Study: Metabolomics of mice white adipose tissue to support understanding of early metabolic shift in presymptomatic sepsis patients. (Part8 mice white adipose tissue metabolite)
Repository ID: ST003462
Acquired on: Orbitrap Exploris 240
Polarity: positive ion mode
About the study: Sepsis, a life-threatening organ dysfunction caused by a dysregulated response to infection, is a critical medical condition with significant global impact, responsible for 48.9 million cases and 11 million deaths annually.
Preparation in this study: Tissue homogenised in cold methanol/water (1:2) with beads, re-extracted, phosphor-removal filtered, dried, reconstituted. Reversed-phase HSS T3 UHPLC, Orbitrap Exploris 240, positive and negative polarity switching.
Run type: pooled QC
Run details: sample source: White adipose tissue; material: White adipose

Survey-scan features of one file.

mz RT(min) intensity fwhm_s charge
782.669 6.78 3.6e5 3 -
783.097 6.78 3.4e5 3 -
913.113 6.78 2.8e5 3 3
435.272 6.78 2.8e5 3 -
732.878 6.78 2.6e5 4 -
362.207 6.78 2.0e5 3 -
707.848 6.78 1.8e5 5 -
675.855 6.78 1.2e5 3 -
90.977 6.78 1.1e5 11 -
172.152 6.78 1.1e5 10 -
158.096 6.78 8.0e4 9 -
193.143 6.79 5.3e5 5 -
530.330 6.79 5.3e5 3 -
522.304 6.79 3.7e5 2 2
572.814 6.79 3.5e5 3 -
215.125 6.79 3.3e5 5 -
346.324 6.79 2.9e5 3 3
819.413 6.79 1.9e5 2 3
738.876 6.79 1.7e5 3 -
136.022 6.79 1.0e5 11 -
344.228 6.79 1.0e5 10 -
181.122 6.79 8.6e4 6 -
401.276 6.80 8.4e5 3 -
698.863 6.80 7.1e5 3 2
489.766 6.80 6.8e5 3 -
698.614 6.80 4.5e5 3 2
931.482 6.80 3.7e5 3 3
423.258 6.80 2.8e5 3 -
117.091 6.80 2.2e5 9 -
88.021 6.80 1.7e5 3 -
607.346 6.80 1.4e5 5 -
130.086 6.80 1.2e5 11 -
213.160 6.80 1.1e5 7 -
116.071 6.80 1.1e5 10 -
277.158 6.81 3.7e5 3 -
352.221 6.81 2.7e5 3 -
188.093 6.81 2.1e5 3 -
127.075 6.81 1.6e5 9 -
101.060 6.81 1.6e5 9 -
328.233 6.81 1.6e5 4 -
311.207 6.81 1.5e5 4 -
707.978 6.81 1.4e5 5 -
199.097 6.81 1.3e5 7 -
196.170 6.81 1.1e5 11 -
239.089 6.81 9.2e4 4 -
263.889 6.81 9.1e4 9 -
128.071 6.81 7.8e4 5 -
792.191 6.82 4.6e5 3 -
792.092 6.82 4.0e5 3 -
879.989 6.82 3.9e5 3 -
792.292 6.82 3.9e5 3 -
880.101 6.82 3.8e5 3 -
792.390 6.82 3.6e5 3 -
143.070 6.82 3.2e5 3 -
880.323 6.82 2.8e5 3 -
318.181 6.82 2.6e5 3 -
880.436 6.82 2.4e5 3 -
879.878 6.82 2.3e5 3 3
791.990 6.82 2.3e5 3 -
720.539 6.82 2.3e5 2 -
720.356 6.82 2.1e5 2 -
111.044 6.82 1.2e5 4 -
139.075 6.82 9.4e4 11 -
225.110 6.82 7.8e4 9 -
316.223 6.83 5.2e5 2 -
152.107 6.83 3.0e5 4 -
304.696 6.83 2.9e5 3 -
333.699 6.83 2.7e5 3 -
428.797 6.83 2.5e5 3 -
125.096 6.83 2.5e5 6 -
342.212 6.83 2.2e5 3 -
135.080 6.83 2.1e5 3 -
185.128 6.83 1.6e5 3 -
720.084 6.83 1.3e5 4 -
141.102 6.83 8.8e4 11 -
188.128 6.84 7.7e5 3 -
714.902 6.84 5.8e5 3 2
153.091 6.84 3.4e5 5 -
301.152 6.84 3.4e5 3 -
604.009 6.84 3.2e5 3 3
202.144 6.84 2.6e5 4 -
107.085 6.84 2.5e5 5 -
696.596 6.84 2.3e5 3 -
733.711 6.84 2.3e5 3 -
284.207 6.84 1.7e5 3 -
142.123 6.84 1.7e5 3 -
696.997 6.84 1.7e5 3 -
759.419 6.84 1.5e5 3 -
333.300 6.84 8.0e4 9 -
184.133 6.84 7.9e4 4 -
387.260 6.85 3.5e5 3 -
232.154 6.85 3.1e5 3 -
214.144 6.85 2.4e5 3 -
141.091 6.85 2.2e5 5 -
803.444 6.85 1.5e5 3 -
154.123 6.85 1.4e5 4 -
703.393 6.85 1.0e5 3 -
734.073 6.87 8.5e5 3 3
173.117 6.87 6.1e5 4 -
342.239 6.87 4.1e5 7 -
683.881 6.87 3.5e5 3 -
187.133 6.87 1.8e5 3 -
264.873 6.87 1.3e5 11 -
287.148 6.87 1.1e5 9 -
120.102 6.87 8.3e4 9 -
652.413 6.88 7.1e5 3 -
109.101 6.88 4.7e5 5 -
326.709 6.88 4.7e5 3 -
111.092 6.88 1.5e5 11 -
364.224 6.89 3.7e5 3 -
582.659 6.89 3.4e5 3 -
786.082 6.89 3.0e5 3 -
372.259 6.89 1.6e5 3 -
245.150 6.90 5.9e5 3 -
140.107 6.90 4.2e5 3 -
95.085 6.90 3.9e5 7 -
702.750 6.90 3.1e5 5 -
761.088 6.90 2.9e5 3 3
743.748 6.90 2.3e5 3 -
373.245 6.90 2.1e5 6 -
786.158 6.90 2.1e5 5 -
84.960 6.90 2.0e5 122 -
309.181 6.91 5.8e5 3 -
696.438 6.91 5.7e5 3 -
680.756 6.91 3.2e5 6 -
755.373 6.91 1.7e5 5 -
548.647 6.92 7.9e5 3 3
267.168 6.92 5.9e5 3 -
234.134 6.92 5.8e5 3 -
680.852 6.92 4.1e5 5 -
548.327 6.92 3.9e5 2 -
702.587 6.92 3.9e5 5 -
146.118 6.92 3.2e5 5 -
604.811 6.92 3.1e5 3 -
785.422 6.92 2.6e5 5 -
668.498 6.92 2.4e5 6 -
211.133 6.92 2.0e5 29 -
123.080 6.92 1.8e5 34 -
128.107 6.92 1.5e5 4 -
680.725 6.93 3.6e5 5 -
689.999 6.93 3.3e5 5 -
680.820 6.93 2.1e5 5 -
169.086 6.93 2.0e5 33 -
354.285 6.93 1.6e5 34 -
733.420 6.94 6.7e5 3 -
662.857 6.94 6.5e5 3 2
498.804 6.94 5.4e5 5 2
733.752 6.94 4.3e5 3 -
408.251 6.94 3.9e5 2 -
766.714 6.94 2.2e5 6 -
111.092 6.94 1.8e5 21 -
379.249 6.95 5.9e5 3 -
294.179 6.95 4.8e5 3 -
227.175 6.95 4.4e5 3 -
539.979 6.95 3.4e5 3 -
702.620 6.95 3.3e5 5 -
626.345 6.97 8.1e5 3 2
834.792 6.97 6.4e5 3 3
279.170 6.97 5.8e5 3 -
453.344 6.97 3.6e5 3 -
115.075 6.97 3.3e5 3 -
304.175 6.97 1.3e5 20 -
536.338 6.98 5.7e5 2 -
231.135 6.98 3.3e5 4 -
415.292 6.98 3.2e5 2 -
196.170 6.98 1.2e5 19 -
401.262 6.99 7.0e5 3 2
904.108 6.99 2.3e5 4 -
136.022 6.99 1.2e5 19 -
116.071 6.99 1.1e5 18 -
826.602 7.00 9.2e5 3 -
708.732 7.00 7.8e5 3 2
765.016 7.00 7.4e5 3 -
902.292 7.00 6.9e5 3 -
763.787 7.00 6.4e5 3 1
902.383 7.00 6.4e5 3 -
767.473 7.00 6.1e5 3 -
831.346 7.00 5.8e5 2 -
709.162 7.00 5.6e5 3 -
767.396 7.00 5.3e5 3 -
901.657 7.00 5.2e5 3 -
763.860 7.00 5.0e5 3 1
767.627 7.00 4.8e5 4 -
828.767 7.00 4.5e5 3 -
831.428 7.00 4.5e5 3 -
767.548 7.00 4.5e5 4 -
831.263 7.00 4.5e5 3 -
763.021 7.00 4.4e5 2 -
767.319 7.00 4.3e5 3 -
831.178 7.00 4.2e5 3 3
366.237 7.00 4.1e5 3 -
765.094 7.00 4.0e5 3 -
826.521 7.00 3.7e5 3 1
828.600 7.00 3.7e5 3 -
764.941 7.00 3.7e5 3 -
902.474 7.00 3.5e5 3 -
831.595 7.00 2.7e5 3 -
907.192 7.00 2.3e5 3 -
213.160 7.00 1.9e5 4 -
281.196 7.00 1.7e5 6 -
